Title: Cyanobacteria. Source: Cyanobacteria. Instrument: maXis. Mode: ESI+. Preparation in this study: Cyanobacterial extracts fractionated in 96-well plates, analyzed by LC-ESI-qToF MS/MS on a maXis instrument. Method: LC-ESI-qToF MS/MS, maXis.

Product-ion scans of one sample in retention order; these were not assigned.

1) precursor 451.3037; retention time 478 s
m/z  relative abundance
109.029  7
224.919  7
307.186  38
308.194  36
309.202  19
353.124  7
404.008  8
411.843  9
449.287  8
451.302  100

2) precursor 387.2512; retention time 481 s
m/z  relative abundance
217.121  33
218.129  11
221.115  12
258.157  59
259.161  13
275.156  9
299.160  100
300.165  17
369.237  15
387.250  63

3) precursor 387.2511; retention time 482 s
m/z  relative abundance
177.089  14
217.119  28
258.158  62
259.160  14
299.162  100
300.167  20
301.171  10
369.238  13
370.245  13
387.249  57

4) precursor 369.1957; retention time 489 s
m/z  relative abundance
151.048  5
263.133  17
264.134  5
281.141  27
287.165  8
299.150  5
304.708  5
313.165  7
337.162  6
369.195  100

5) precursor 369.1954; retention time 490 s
m/z  relative abundance
246.149  5
247.141  5
263.131  34
264.151  6
265.145  10
281.141  16
296.162  7
299.150  11
313.174  11
369.195  100

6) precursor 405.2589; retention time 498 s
m/z  relative abundance
136.050  11
170.106  9
192.042  10
275.118  9
298.217  9
307.222  100
307.291  12
308.227  27
321.209  11
348.148  10

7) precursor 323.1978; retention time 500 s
m/z  relative abundance
158.082  12
161.140  12
201.122  12
220.935  11
277.212  23
278.213  14
321.124  13
321.151  11
321.239  100
323.198  14

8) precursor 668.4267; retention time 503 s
m/z  relative abundance
226.953  7
307.223  100
308.230  18
345.258  8
384.206  7
385.268  7
387.245  13
389.204  7
486.769  7
607.068  7

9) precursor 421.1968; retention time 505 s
m/z  relative abundance
203.066  100
204.068  10
241.118  50
288.919  17
300.701  10
307.223  68
308.225  29
321.237  11
419.267  14
421.199  19

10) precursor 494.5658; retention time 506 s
m/z  relative abundance
226.949  12
263.171  7
288.921  17
301.087  7
301.118  7
304.905  7
307.220  18
453.475  7
491.296  11
494.564  100

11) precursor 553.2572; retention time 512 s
m/z  relative abundance
223.998  4
257.089  5
276.941  4
293.201  4
307.222  4
313.114  4
413.266  4
421.227  4
550.922  4
553.257  100

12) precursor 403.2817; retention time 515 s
m/z  relative abundance
226.956  4
235.073  6
307.224  28
308.231  5
352.146  3
356.018  4
369.194  4
400.850  4
401.251  4
403.280  100

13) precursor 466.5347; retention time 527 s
m/z  relative abundance
226.950  6
318.196  6
321.253  7
322.199  6
330.240  7
342.214  5
385.038  5
395.125  6
427.245  6
466.535  100

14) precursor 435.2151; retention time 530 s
m/z  relative abundance
127.828  5
136.095  5
156.981  5
217.084  100
218.086  17
241.117  37
242.122  13
298.196  7
307.216  6
435.214  37

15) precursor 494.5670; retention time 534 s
m/z  relative abundance
158.962  3
226.947  3
288.922  13
362.931  3
414.379  3
421.218  3
424.947  3
469.189  3
492.545  3
494.564  100

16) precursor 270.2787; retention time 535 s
m/z  relative abundance
97.098  6
149.127  7
160.079  8
198.093  7
203.176  6
239.203  8
240.729  7
250.149  7
252.212  8
270.276  100

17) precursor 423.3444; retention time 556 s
m/z  relative abundance
140.957  10
146.941  6
288.920  6
295.201  9
307.221  7
309.906  8
314.206  6
327.273  6
379.151  7
423.343  100

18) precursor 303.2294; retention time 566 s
m/z  relative abundance
143.087  5
149.128  4
177.163  4
189.167  6
207.185  6
253.213  4
259.285  5
301.138  6
301.207  7
303.228  100

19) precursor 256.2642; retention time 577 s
m/z  relative abundance
103.075  5
111.079  6
123.082  6
135.121  7
214.234  5
232.058  6
238.240  5
244.189  7
254.173  6
256.263  100

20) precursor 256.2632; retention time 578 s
m/z  relative abundance
135.056  6
184.978  6
195.906  7
215.034  7
227.875  9
237.177  9
238.260  7
254.141  7
254.170  6
256.263  100

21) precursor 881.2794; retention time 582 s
m/z  relative abundance
172.114  43
286.040  8
315.757  6
471.104  95
472.105  45
473.102  100
474.103  14
475.096  23
494.815  6
522.604  9

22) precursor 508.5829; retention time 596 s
m/z  relative abundance
146.927  10
184.092  7
313.280  7
341.232  6
369.789  6
465.319  6
467.808  6
494.547  8
506.567  6
508.583  100

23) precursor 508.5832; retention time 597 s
m/z  relative abundance
111.040  5
158.962  6
226.964  6
240.154  6
250.166  5
309.346  6
471.098  6
499.341  6
506.556  7
508.582  100

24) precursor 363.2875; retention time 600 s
m/z  relative abundance
158.963  10
205.045  2
224.940  2
226.951  16
279.188  3
280.192  4
331.800  2
340.738  2
361.228  2
363.287  100

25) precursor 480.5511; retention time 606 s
m/z  relative abundance
172.111  5
226.954  6
228.275  5
254.247  5
303.230  5
412.470  7
440.125  5
441.117  9
445.303  6
480.548  100

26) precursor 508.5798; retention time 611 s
m/z  relative abundance
161.082  4
184.887  4
226.954  4
235.198  4
371.820  4
390.695  5
403.293  4
502.778  4
506.306  5
508.579  100

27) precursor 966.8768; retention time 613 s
m/z  relative abundance
158.965  8
226.951  16
269.931  7
494.566  100
495.301  78
495.569  61
496.301  20
496.569  16
692.848  8
921.846  7

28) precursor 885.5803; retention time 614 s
m/z  relative abundance
226.952  17
410.468  18
413.262  31
414.265  14
494.563  76
495.296  100
495.558  25
496.303  36
496.561  19
883.553  12

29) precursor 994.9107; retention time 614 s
m/z  relative abundance
158.962  8
226.949  9
227.952  5
430.906  7
469.244  5
522.596  100
523.601  37
524.601  12
894.705  7
994.901  11

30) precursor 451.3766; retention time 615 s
m/z  relative abundance
189.014  7
226.946  6
301.131  9
381.257  5
412.116  7
413.264  19
413.341  6
437.423  7
449.202  5
451.373  100

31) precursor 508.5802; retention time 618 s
m/z  relative abundance
184.892  6
188.903  7
200.863  6
256.268  5
312.336  6
385.226  6
492.548  6
504.310  8
505.401  7
508.580  100

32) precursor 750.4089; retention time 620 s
m/z  relative abundance
136.020  11
226.949  14
447.910  10
693.350  16
709.376  100
710.385  14
711.383  49
712.379  35
746.847  11
747.845  14

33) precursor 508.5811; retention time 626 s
m/z  relative abundance
162.943  6
240.271  6
248.933  6
274.798  6
306.893  14
308.210  7
337.159  6
439.146  7
466.319  6
508.579  100

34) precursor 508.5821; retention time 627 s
m/z  relative abundance
226.950  10
254.284  5
256.299  7
371.155  5
396.423  5
413.310  5
439.147  5
493.439  6
506.559  13
508.578  100

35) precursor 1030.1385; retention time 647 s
m/z  relative abundance
226.950  24
230.121  10
242.920  10
268.985  11
498.899  11
522.593  100
523.599  17
961.805  9
1026.717  11
1027.743  21

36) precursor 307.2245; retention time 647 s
m/z  relative abundance
166.923  2
185.078  2
220.913  2
228.072  2
238.893  2
246.727  2
258.859  2
259.862  2
305.165  8
307.224  100

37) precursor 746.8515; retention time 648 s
m/z  relative abundance
158.963  11
226.953  13
364.923  9
442.299  10
693.330  10
705.417  10
709.373  100
710.380  40
711.372  15
746.847  20

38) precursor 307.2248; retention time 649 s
m/z  relative abundance
54.082  2
90.973  2
158.964  3
165.018  3
206.092  2
235.097  2
238.904  2
240.900  2
305.168  14
307.224  100

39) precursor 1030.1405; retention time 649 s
m/z  relative abundance
226.948  45
362.922  21
438.496  12
522.598  100
523.602  26
524.607  23
525.603  13
762.802  12
770.838  12
1027.730  12

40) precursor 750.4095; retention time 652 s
m/z  relative abundance
158.964  11
226.951  21
378.904  9
388.856  12
653.310  8
693.345  8
709.381  100
710.383  60
711.380  71
712.381  19

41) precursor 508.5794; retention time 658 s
m/z  relative abundance
226.947  5
256.265  11
284.298  7
302.178  4
370.329  3
441.298  11
443.303  4
456.836  5
506.563  4
508.579  100

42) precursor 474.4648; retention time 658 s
m/z  relative abundance
116.051  9
184.890  9
270.972  8
331.323  10
337.844  8
471.107  12
472.109  13
472.492  43
472.533  13
474.464  100

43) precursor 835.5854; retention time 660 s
m/z  relative abundance
158.964  17
189.036  11
226.950  100
362.924  24
430.913  14
498.897  15
566.889  27
634.879  17
702.860  33
835.578  19

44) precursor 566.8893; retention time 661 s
m/z  relative abundance
159.000  37
217.165  5
227.005  100
295.007  24
351.309  5
363.011  90
431.016  44
432.013  9
564.739  12
564.756  10

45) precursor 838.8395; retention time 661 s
m/z  relative abundance
227.005  100
228.008  10
295.007  13
298.990  9
363.012  27
431.015  12
465.444  9
567.024  27
635.018  27
703.026  17

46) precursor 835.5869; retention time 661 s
m/z  relative abundance
158.999  29
182.174  12
227.004  100
242.985  15
295.008  16
363.281  17
431.013  20
567.025  47
635.025  34
703.031  24

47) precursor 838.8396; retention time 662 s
m/z  relative abundance
227.003  100
363.009  45
431.012  65
499.014  35
567.019  53
568.019  17
635.027  29
703.030  48
835.781  32
836.785  38

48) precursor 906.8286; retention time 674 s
m/z  relative abundance
158.964  35
226.951  100
362.928  37
430.909  28
498.902  29
566.893  32
634.874  50
770.849  33
903.559  35
904.565  53

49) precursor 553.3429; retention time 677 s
m/z  relative abundance
294.942  5
441.215  15
441.299  5
442.215  6
497.280  100
498.283  47
499.284  14
550.632  7

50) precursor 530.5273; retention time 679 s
m/z  relative abundance
135.003  9
158.963  18
226.949  75
227.956  8
269.045  8
270.827  8
325.106  7
501.350  7
526.366  9
530.528  100

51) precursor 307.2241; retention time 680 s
m/z  relative abundance
142.124  3
147.185  4
211.852  4
219.088  2
269.158  3
273.236  3
291.274  3
304.985  3
305.164  22
307.223  100

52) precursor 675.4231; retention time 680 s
m/z  relative abundance
146.999  10
158.961  10
203.849  10
207.139  9
329.234  10
379.921  10
557.343  10
611.591  10
642.424  13
675.419  100

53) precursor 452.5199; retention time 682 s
m/z  relative abundance
188.987  6
216.923  16
226.944  8
259.035  9
261.028  7
269.009  8
368.809  8
449.310  8
450.521  9
452.521  100

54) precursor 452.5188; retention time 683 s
m/z  relative abundance
162.936  5
179.988  5
202.004  6
226.950  5
229.277  8
252.887  5
368.996  5
382.016  9
450.488  6
452.518  100

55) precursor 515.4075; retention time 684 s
m/z  relative abundance
193.120  41
194.123  11
226.950  9
237.107  68
238.109  9
242.921  7
268.301  5
361.271  5
511.814  4
515.406  100

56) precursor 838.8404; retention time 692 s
m/z  relative abundance
158.965  38
226.950  100
291.194  18
362.925  18
430.915  27
498.901  17
566.887  21
634.870  32
702.868  42
794.763  16

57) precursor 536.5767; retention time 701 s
m/z  relative abundance
200.947  6
265.974  6
284.292  15
465.235  8
494.518  7
522.946  8
533.321  7
533.452  8
533.829  11
536.577  100

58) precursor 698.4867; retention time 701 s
m/z  relative abundance
158.962  29
226.949  100
312.300  10
362.922  24
373.270  19
387.235  11
430.915  36
498.896  44
566.889  29
696.670  13

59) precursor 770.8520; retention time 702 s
m/z  relative abundance
158.961  31
226.950  100
227.952  10
362.931  36
363.927  13
430.909  26
498.900  36
566.885  27
634.877  25
767.708  14

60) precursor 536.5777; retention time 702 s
m/z  relative abundance
228.954  9
243.120  10
263.123  10
268.297  9
281.279  10
284.296  21
284.332  13
285.297  9
533.815  9
536.577  100

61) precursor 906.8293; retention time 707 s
m/z  relative abundance
227.007  100
363.017  30
431.017  32
499.030  33
567.026  25
635.029  49
771.032  25
839.045  27
903.785  41
904.789  38

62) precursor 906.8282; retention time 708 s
m/z  relative abundance
159.004  19
227.005  100
363.011  38
431.018  25
499.023  32
565.371  26
635.027  20
771.030  40
903.789  51
904.784  37

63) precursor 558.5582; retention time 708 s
m/z  relative abundance
147.149  71
204.090  100
230.982  85
285.248  68
355.004  70
411.047  76
536.881  70
555.573  70
555.975  77
556.722  82

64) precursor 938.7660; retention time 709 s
m/z  relative abundance
227.005  100
363.013  19
431.017  16
499.027  15
522.720  18
635.030  27
691.345  13
703.034  21
771.033  14
873.049  15

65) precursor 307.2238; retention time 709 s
m/z  relative abundance
80.049  11
195.063  13
212.156  12
217.172  15
241.027  12
245.186  19
247.244  13
252.176  15
262.932  17
305.238  100

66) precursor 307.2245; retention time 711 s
m/z  relative abundance
183.185  17
185.141  18
193.212  17
207.202  23
221.049  20
239.246  21
240.050  20
288.273  19
305.312  100
305.354  93

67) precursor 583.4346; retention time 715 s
m/z  relative abundance
159.040  24
227.060  27
279.326  100
280.332  28
312.087  15
363.103  17
580.917  32
581.566  17
581.729  14
581.925  40

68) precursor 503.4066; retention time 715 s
m/z  relative abundance
134.123  47
184.978  68
227.058  48
365.089  47
383.362  40
389.046  41
500.764  76
501.574  99
501.678  42
501.768  100

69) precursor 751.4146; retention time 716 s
m/z  relative abundance
159.039  18
227.059  33
228.063  17
321.016  11
363.097  13
709.721  100
710.730  28
711.725  33
714.480  12
749.219  12

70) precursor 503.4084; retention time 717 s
m/z  relative abundance
159.039  45
160.044  41
184.978  80
227.058  48
323.012  42
387.031  45
433.125  42
467.524  46
500.752  68
501.592  100

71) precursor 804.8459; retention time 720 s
m/z  relative abundance
146.186  29
227.059  100
284.110  10
295.080  18
363.099  26
431.122  25
499.134  25
567.160  41
635.177  21
672.945  13

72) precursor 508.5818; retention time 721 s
m/z  relative abundance
68.926  62
223.236  53
309.040  55
328.018  63
439.363  47
441.518  50
505.460  97
505.661  49
506.816  100

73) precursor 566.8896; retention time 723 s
m/z  relative abundance
91.022  7
159.042  15
227.060  100
295.080  39
363.103  63
364.104  9
431.123  57
432.118  8
565.204  11
566.894  7

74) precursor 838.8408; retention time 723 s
m/z  relative abundance
159.039  18
227.061  100
229.088  7
295.082  9
363.102  13
431.121  19
499.144  15
567.159  25
635.185  15
703.205  34

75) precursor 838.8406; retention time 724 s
m/z  relative abundance
159.042  12
227.061  89
363.102  24
431.124  38
499.141  13
567.161  100
635.181  25
703.208  59
771.222  10
837.005  11

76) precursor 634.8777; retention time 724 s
m/z  relative abundance
159.041  48
227.060  100
363.101  89
364.122  9
431.052  8
431.123  58
432.122  16
459.660  9
499.153  9
567.156  9

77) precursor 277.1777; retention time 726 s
m/z  relative abundance
108.967  63
152.042  63
175.198  70
212.119  64
236.167  84
238.108  70
275.256  100
275.288  68

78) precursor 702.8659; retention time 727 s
m/z  relative abundance
159.039  22
227.060  59
295.083  6
363.103  30
364.104  7
431.124  100
432.125  10
499.140  27
501.141  5
567.161  14

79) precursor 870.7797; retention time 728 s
m/z  relative abundance
227.060  100
295.083  15
363.104  19
431.122  16
567.159  18
592.556  21
593.562  46
594.555  33
703.190  20
704.218  15

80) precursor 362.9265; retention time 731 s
m/z  relative abundance
96.065  4
159.001  82
160.008  12
227.006  100
228.010  7
229.009  6
361.229  7
361.324  6

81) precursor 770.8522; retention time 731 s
m/z  relative abundance
159.002  34
227.005  100
228.008  13
269.182  12
363.013  47
431.017  38
499.019  46
567.027  17
635.026  20
703.037  13

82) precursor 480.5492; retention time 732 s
m/z  relative abundance
116.081  53
159.007  53
168.048  52
330.924  58
342.256  55
362.279  55
421.295  62
439.269  56
441.234  68
478.653  100

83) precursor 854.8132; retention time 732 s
m/z  relative abundance
159.004  50
227.003  59
431.014  19
494.689  19
499.460  17
501.474  30
549.615  26
572.620  18
755.766  100
756.759  34

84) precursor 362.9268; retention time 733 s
m/z  relative abundance
159.036  76
227.054  100
228.060  11
252.973  4
361.355  7
361.408  4

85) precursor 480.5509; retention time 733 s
m/z  relative abundance
172.196  41
211.178  44
217.025  49
343.368  40
400.681  42
438.674  43
439.333  36
441.338  54
441.496  100
442.500  56

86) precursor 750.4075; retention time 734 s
m/z  relative abundance
227.038  5
653.561  4
685.679  7
693.600  4
694.609  4
695.603  6
709.639  100
710.644  42
711.637  54
712.641  30

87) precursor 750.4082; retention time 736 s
m/z  relative abundance
685.537  22
686.537  7
693.447  5
709.486  100
710.487  54
711.487  58
712.490  20
713.490  6

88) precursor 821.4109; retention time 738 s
m/z  relative abundance
157.086  10
158.054  9
158.100  9
226.950  19
294.938  10
633.293  9
683.325  9
685.436  100
686.436  59
687.442  19

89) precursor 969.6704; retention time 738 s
m/z  relative abundance
226.951  27
305.169  54
307.223  62
308.226  20
309.129  48
362.921  21
430.913  36
685.434  100
686.434  36
702.865  21

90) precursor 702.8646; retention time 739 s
m/z  relative abundance
159.002  34
227.003  100
295.005  10
363.011  37
431.015  79
432.026  11
495.367  12
499.020  32
567.033  11
663.599  12

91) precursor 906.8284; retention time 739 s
m/z  relative abundance
227.003  100
245.158  17
249.213  17
363.015  17
431.014  16
499.008  22
686.586  16
703.029  19
771.037  29
904.776  22

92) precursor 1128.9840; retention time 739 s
m/z  relative abundance
158.998  29
227.006  100
363.015  51
448.007  35
463.972  28
469.444  27
685.586  84
686.609  46
857.898  29
1056.991  28

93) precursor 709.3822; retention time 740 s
m/z  relative abundance
439.306  17
495.377  40
496.376  26
551.453  19
552.449  11
607.526  17
663.602  100
664.604  27
665.606  17
687.612  9

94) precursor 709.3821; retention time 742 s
m/z  relative abundance
226.953  53
362.925  20
495.269  74
496.258  25
551.326  56
552.335  29
607.393  35
663.453  100
664.454  50
709.376  21

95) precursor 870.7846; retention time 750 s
m/z  relative abundance
158.963  13
226.952  100
362.931  10
430.919  24
498.903  14
634.882  11
672.534  9
825.893  8
832.303  13
870.787  13

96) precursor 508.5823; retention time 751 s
m/z  relative abundance
230.923  7
242.932  8
270.314  7
280.303  7
439.166  7
442.184  7
442.917  9
464.276  7
506.565  11
508.582  100
